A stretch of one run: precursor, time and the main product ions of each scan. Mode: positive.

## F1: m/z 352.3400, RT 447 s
mz,intensity
335.2945,999
210.1816,824
226.1764,803
258.7323,607
137.1287,576
209.1491,556
195.1686,525
119.0649,505
123.0834,494
151.1143,494
158.1076,474
175.1408,474
337.2966,474
304.9123,464
332.2962,464
215.0297,453
221.1964,443
282.9047,422
283.1692,422
159.9700,412
196.1737,412
226.2183,412
350.2371,412
177.1587,402
218.0699,402
243.1404,402
289.1757,402
121.0954,391
236.8414,391
161.1326,381
336.2997,381
277.1065,371
205.1528,360
350.1815,350
193.1585,340
333.3003,340

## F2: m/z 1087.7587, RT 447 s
mz,intensity
555.3409,999
556.3460,292
820.4781,195
820.5257,130
226.9463,115
189.1241,94
347.9130,85
557.3502,85
557.5695,80
821.4827,78
492.8668,77
374.2038,71
594.7952,71
431.1237,67
748.9901,66
337.2158,63
822.5143,63
1025.5789,63
293.2480,60
363.1219,60
505.1151,60
555.9446,60
552.7955,58
278.8819,56
436.2176,56
533.8957,56
557.7152,56
558.9615,56
757.4128,56
884.4976,56
186.0493,55
605.3456,55
761.5430,55
1021.5482,55
799.5123,53
1085.8054,53

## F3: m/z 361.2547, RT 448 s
mz,intensity
359.2080,999
178.0152,944
246.0942,763
226.9521,750
328.9267,666
317.0802,652
235.1259,638
328.2841,597
155.0318,583
235.0039,583
303.2307,583
289.2126,541
327.1028,527
328.2574,527
286.3095,472

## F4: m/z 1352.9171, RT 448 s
mz,intensity
820.4827,999
821.4866,694
822.4911,115
555.3369,90
823.4798,64
349.2764,63
743.4004,62
820.3956,61
550.3737,53
418.0007,52
436.5124,51
718.0289,51
499.1340,49
621.5083,49
1035.3850,47
473.3653,45
573.3143,44
897.8711,44
915.1651,44
1116.5398,44
606.3788,43
1096.7697,43
1140.8922,43
1027.1018,42
396.2764,41
718.3222,41
425.2259,40
584.3755,40
817.4567,39
1293.3613,39
823.7040,35

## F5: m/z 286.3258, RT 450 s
mz,intensity
284.3004,999
141.8911,802
232.0838,618
171.8189,591
209.1485,591
275.1581,591
154.0767,579
253.1154,579
208.1853,539
207.0955,473
218.1107,473
210.0850,460
284.3292,381

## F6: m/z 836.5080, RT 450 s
mz,intensity
832.4882,999
833.4818,649
834.4916,564
480.2098,470
457.1893,444
415.2259,427
565.8044,427
277.2088,410
302.9203,410
681.4282,384
775.1741,384
288.9099,376
734.4246,376
567.2825,359
497.3104,350
631.8364,350
119.0821,342
288.1676,342
580.2976,342
639.2773,342
470.3430,333
488.2420,333
552.1819,333
697.8213,333
226.9507,325
271.1680,325
327.9310,325
352.9198,325
688.3009,325
769.7089,325
775.4346,325
795.1334,325
221.0540,316
423.2621,316
474.9773,316
566.8228,316

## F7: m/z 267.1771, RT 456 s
mz,intensity
229.2139,999
211.2027,181
251.2001,73
109.1053,61
191.1106,54
103.0734,53
135.1195,50
137.1355,50
265.1386,42
117.0910,40
189.0858,40
125.0919,39
89.0599,38
193.1985,38
225.1057,38
209.0218,37
95.0864,36
97.0940,36
179.1348,36
197.0720,36
247.2201,36
134.1476,35
234.0801,35
113.1355,34
123.1230,34
229.1490,34
244.8623,34
182.0662,33
249.1916,33
159.1351,32

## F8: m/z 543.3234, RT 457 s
mz,intensity
273.1807,999
423.3456,800
211.2034,245
142.9345,228
424.3482,145
344.1841,142
365.2990,142
167.1087,130
279.2405,123
402.2174,123
465.2950,120
215.0556,118
293.2133,118
524.4861,118
275.1821,115
343.1694,115
337.1165,113
420.3434,113
164.0686,108
395.1161,108
442.4032,108
496.3539,108
274.1767,103
462.3315,103
517.4041,103
520.4133,103
473.2740,101
540.4357,101
417.1869,98
381.6940,96
501.4084,96
291.1891,93
309.2399,93
352.1630,93
410.2603,93
541.3359,93

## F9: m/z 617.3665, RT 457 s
mz,intensity
615.4127,999
285.1680,572
267.1616,561
195.0598,443
363.1857,378
497.3838,340
498.3760,329
164.1018,286
522.4324,281
283.2592,270
121.0996,259
263.1557,248
345.2335,248
381.7095,248
173.0734,243
278.2272,243
615.2994,238
345.1840,232
408.2673,227
299.1974,221
601.4384,221
296.2064,216
362.2873,216
235.1227,211
388.1917,211
402.2613,211
253.1031,205
423.3479,205
415.2095,200
500.0144,200
314.2792,194
363.0757,194
379.2482,194
409.1807,194
549.4211,194
559.4076,194

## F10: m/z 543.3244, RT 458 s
mz,intensity
423.3444,999
211.2012,503
365.3092,335
273.1777,313
142.9370,264
424.3431,232
541.3695,191
519.3950,173
409.1581,159
541.3307,159
449.3078,154
419.7639,137
153.0924,134
225.1115,134
293.2098,134
472.3087,134
323.2514,132
366.3009,132
456.3340,132
466.2940,132
351.6755,127
207.1384,125
413.6737,125
66.9737,120
118.0937,120
149.0779,120
413.2852,120
540.3351,120
315.1936,117
428.7280,117
249.0690,115
499.3541,115
330.1761,112
447.7187,110
456.0619,110
540.4059,110

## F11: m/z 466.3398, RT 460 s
mz,intensity
266.0965,999
166.0801,343
257.0796,329
448.3036,206
267.1033,195
184.0022,177
245.2236,169
415.7651,160
116.9803,149
273.1773,149
194.0798,146
331.6685,146
182.0822,140
269.1396,140
403.8235,140
288.1471,137
325.2189,137
392.2218,137
224.0885,132
270.3131,129
273.0918,129
322.1617,129
464.2702,126
183.0073,123
192.0610,123
434.3024,123
268.1219,120
277.2153,120
376.3081,120
452.2234,120
380.2346,117
392.2726,117
449.2976,117
330.9146,114
399.1854,112
207.0782,109

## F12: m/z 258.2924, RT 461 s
mz,intensity
256.2623,999
215.1927,74
111.1123,72
215.1431,67
146.0702,64
116.1058,63
126.1268,59
140.0313,59
186.1086,59
102.0870,54
64.9338,52
190.1652,52
256.3054,52

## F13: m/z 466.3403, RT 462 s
mz,intensity
266.0984,999
166.0816,677
448.3060,337
194.0760,335
449.3005,270
225.0951,256
267.1011,204
243.0718,139
428.7751,139
226.1008,137
464.2786,131
408.2435,119
284.1712,114
123.0440,112
206.0808,112
364.2184,112
389.2053,110
242.2824,108
196.0592,106
363.2277,106
156.0968,104
448.7558,104
212.1325,100
319.1817,100
336.1783,98
453.3166,98
184.0915,96
281.0362,94
306.2445,94
379.2233,94
451.3525,94
463.7838,94
224.0899,92
368.1641,92
267.1486,90
378.1807,90

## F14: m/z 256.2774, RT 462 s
mz,intensity
102.0931,999
217.0597,813
116.1093,746
171.0086,732
158.1500,693
221.1104,679
195.9143,666
211.0757,666
142.1141,652
135.1222,586
152.8563,586
207.1386,586
222.1593,586
213.1308,573
180.1085,559
163.1421,519
173.1547,519
200.1941,506
250.9291,479
102.9577,466
113.9627,466
197.0749,466
208.1309,466

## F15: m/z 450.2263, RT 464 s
mz,intensity
448.3017,999
414.2332,142
447.2993,133
272.0999,114
381.1697,101
392.2439,95
250.1029,86
393.2396,73
340.1752,65
401.2819,65
399.7151,63
219.1350,60
300.8767,60
174.0858,58
293.2921,57
365.8423,57
419.2510,57
189.1596,56
385.8273,56
441.2867,56
310.6700,55
413.3412,54
218.0844,53
226.9521,52
369.2305,52
211.0706,51
409.7087,51
194.0579,50
288.0901,50
383.1618,50
409.7369,50
419.3465,50
122.0345,49
173.0448,49
411.3621,49
136.0748,48

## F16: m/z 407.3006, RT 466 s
mz,intensity
391.2133,999
233.0886,760
285.2425,725
347.1538,654
341.2109,619
405.2664,575
392.2208,566
251.1561,548
194.0688,495
207.1643,495
401.7228,478
294.1822,469
340.9646,469
249.1509,460
343.1696,460
158.9620,451
375.2243,451
220.9357,442
364.6743,442
388.2390,442
396.2169,442
311.1014,433
273.0966,424
301.1770,424
350.1771,424
373.2222,424
361.0838,416
274.0928,407
349.2019,407
369.1538,407
364.9708,398
107.9649,389
285.2088,389
194.0273,380
326.2573,380
332.3865,380

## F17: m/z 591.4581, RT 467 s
mz,intensity
411.3615,999
412.3653,272
429.3742,237
589.4282,104
226.9574,50
157.1031,45
379.3376,42
266.1053,42
274.1818,42
397.3441,42
188.9214,40
366.9773,40
275.1912,39
291.1960,38
535.2406,38
279.1176,37
137.1355,36
125.1298,35
558.3962,34
264.1641,34
363.1593,34
550.2148,33
119.0843,32
336.2268,32
354.7318,32
356.9131,32
538.3790,31
169.1216,30
398.3432,30
420.7517,30
495.2108,30

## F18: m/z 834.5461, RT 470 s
mz,intensity
226.9497,999
581.3556,577
288.9158,474
424.8941,422
467.3377,396
313.2848,363
390.0907,363
404.2104,357
363.2300,344
253.0575,331
414.2151,331
405.3356,324
675.0117,324
487.3215,318
455.2874,311
831.6036,311
439.1384,305
313.2628,299
589.4504,299
756.3632,299
776.9678,299
830.5995,299
219.1723,292
485.0790,292
657.6215,292
777.4838,292
497.3638,286
568.3903,286
601.4413,286
763.3968,286
831.5020,286
365.2698,279
539.1901,279
549.2841,279
566.8936,279
218.1922,272

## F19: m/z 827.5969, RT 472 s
mz,intensity
497.3122,999
571.3173,497
353.2288,492
226.9442,394
508.4050,310
824.5215,310
498.3091,305
313.2692,300
288.9238,271
347.2630,271
312.2572,256
111.0032,251
823.9216,251
701.4140,246
221.9337,241
790.8007,236
236.1614,231
601.4432,231
768.9689,231
229.0797,226
273.1873,226
344.2948,226
541.3204,226
600.7990,226
751.5601,226
199.0551,221
567.2870,221
687.3036,221
747.2249,221
325.2836,216
500.3304,216
374.2378,212
407.1621,212
499.3114,212
752.5716,212
825.5529,212

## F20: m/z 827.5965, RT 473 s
mz,intensity
497.3035,999
498.3123,724
313.2718,509
571.3035,445
823.5312,417
825.0538,353
353.2310,344
226.9514,335
825.5335,330
572.3072,312
824.5263,312
277.1526,307
554.8436,280
579.0806,271
750.5239,271
97.0999,247
488.9504,247
484.2702,234
476.3230,229
483.3115,220
567.2827,220
601.1654,220
775.6288,220
168.0827,215
311.1225,215
474.1580,215
607.4819,215
597.3067,211
430.9208,206
447.9045,206
590.4098,206
753.5717,206
257.2327,202
347.2509,202
746.6053,202
353.9039,197

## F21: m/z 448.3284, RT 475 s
mz,intensity
446.3620,999
369.1811,805
303.2324,714
445.3284,703
416.2479,530
151.0919,510
389.7457,510
226.9466,500
405.1842,500
373.8640,489
405.1321,489
277.0527,479
387.1803,479
421.3514,479
429.3103,479
169.0696,469
192.0222,469
235.1896,469
369.2259,469
369.7117,469
390.2803,469
179.1745,459
254.1072,459
290.1877,459
445.2304,459
161.1246,449
382.3082,449
282.9073,438
163.9946,428
332.9159,428
378.8836,428
242.0795,418
295.1862,418
427.3578,418
431.3085,418
305.2069,408

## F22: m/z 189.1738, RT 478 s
mz,intensity
133.1001,999
153.0185,961
107.0825,951
105.0678,893
119.0850,826
147.1139,615
145.9355,548
155.0862,528
148.0859,519
131.0831,509
162.0988,480
166.0220,480
171.1046,480
129.0335,471
132.0694,471
146.0846,471
119.1233,451
120.0832,451
180.1056,442
119.0103,432
164.0992,432
110.0282,413
93.0787,394
138.9993,394
144.0566,365
161.1272,346
109.0969,336

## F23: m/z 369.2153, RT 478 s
mz,intensity
281.1430,999
263.1299,796
353.2635,518
297.1919,490
337.2406,490
189.1620,481
86.8925,453
227.1467,444
324.2218,444
302.7814,434
349.1235,425
286.2649,416
366.2719,416
283.1351,407
247.1378,398
265.1417,388
218.0752,379
313.1628,379
147.9452,370
295.1602,370
151.0797,361
346.2399,361
269.1331,351
338.1660,351
257.0441,324
307.2255,314
264.1304,287
296.1559,259
282.1469,240

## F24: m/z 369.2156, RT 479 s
mz,intensity
281.1382,999
367.2812,697
291.1147,438
263.1319,395
203.0372,374
367.2345,374
171.0191,359
323.2303,352
346.2331,352
299.1461,345
98.1225,338
196.0509,331
221.0897,323
281.7006,323
337.1826,323
349.1947,323
307.2217,316
366.2722,316
228.1290,309
229.1944,309
295.1536,309
199.1732,302
231.0603,302
265.1518,302
245.2225,295
296.1690,295
231.9445,288
366.2876,288
193.1606,280
332.1504,280
218.7697,273
245.0962,273
321.2332,273
258.1465,266
284.0774,266
297.1632,259

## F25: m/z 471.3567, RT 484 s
mz,intensity
171.0294,999
368.3207,926
447.2056,926
227.0360,908
349.2690,908
186.0138,872
190.1188,817
357.1050,817
358.1589,799
271.1747,781
296.0012,763
373.1531,763
386.9265,763
389.0277,763
121.0099,745
349.2057,745
357.8162,745
463.1711,745
468.3728,745
365.1323,708
468.5580,690
265.9496,672
359.1464,672
454.3639,672
243.9943,654
455.3360,636
280.8632,563
469.5349,509

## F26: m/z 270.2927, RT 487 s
mz,intensity
158.9550,999
188.0933,893
189.1611,893
252.1569,863
223.1868,787
141.1311,711
179.1534,711
105.0686,696
241.1857,696
110.0992,681
211.2086,681
255.2128,681
149.1315,651
153.0334,651
249.2356,635
151.0480,621
229.2183,605
97.0587,590
123.0810,590
168.1420,590
179.9749,590
142.1188,575
107.0836,560
166.0889,560
193.1106,560
253.2104,560
179.0522,545
140.8995,530
195.1349,530
207.1714,469

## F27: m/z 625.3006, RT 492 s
mz,intensity
565.2401,999
493.2545,764
538.2563,669
465.2335,567
494.2539,567
537.2458,522
623.3816,509
257.1080,503
373.1873,490
451.2143,477
501.2210,471
566.2415,471
313.2736,452
509.2177,439
581.2614,433
611.4181,414
623.4940,388
417.8863,382
467.3434,382
522.2633,382
539.2542,350
300.0656,337
607.2595,331
622.8133,331
420.2208,325
447.3851,325
506.2330,325
155.0713,318
567.2505,318
323.1441,312
503.2381,305
390.8981,293
401.2958,293
521.2451,293
545.4210,286
259.0520,280

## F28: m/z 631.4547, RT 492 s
mz,intensity
263.1238,999
128.0362,577
503.1925,577
392.3105,548
137.0166,528
541.3475,528
288.9207,500
449.2445,490
346.2437,480
569.2986,480
590.9946,461
311.9231,442
378.3494,442
393.3210,442
505.1856,432
137.0981,423
185.9047,423
220.9296,423
130.0552,413
265.1385,413
313.1581,413
313.2792,413
387.3137,413
63.0551,404
373.1758,404
314.2792,394
439.2857,394
467.2788,394
230.1019,384
263.9408,384
467.3699,384
539.2518,384
585.2845,384
226.9479,375
319.1743,375
335.2007,375

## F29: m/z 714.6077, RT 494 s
mz,intensity
345.2377,999
346.2429,290
392.3133,160
393.3160,68
347.2441,46
349.2767,34

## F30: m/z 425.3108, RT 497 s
mz,intensity
288.9235,999
220.9312,890
423.2211,772
423.2974,754
349.2724,572
285.0983,563
406.3788,509
379.7646,500
314.2198,481
240.2411,463
321.0908,463
398.7212,463
184.1403,454
249.1449,454
325.2797,454
382.2431,454
383.7107,454
423.3650,454
130.0509,445
390.2932,445
318.1517,436
357.1429,436
384.1873,427
175.0089,418
195.1269,418
257.1979,418
219.2147,408
347.1931,408
348.7822,408
157.1007,399
242.1111,399
330.2567,399
383.0685,399
410.2329,399
422.2421,399
251.1659,390

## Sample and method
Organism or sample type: Cyanobacteria
Acquired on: maXis
Preparation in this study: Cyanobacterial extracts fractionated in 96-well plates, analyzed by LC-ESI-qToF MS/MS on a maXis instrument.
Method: LC-ESI-qToF MS/MS, maXis
Project: Cyanobacteria
Repository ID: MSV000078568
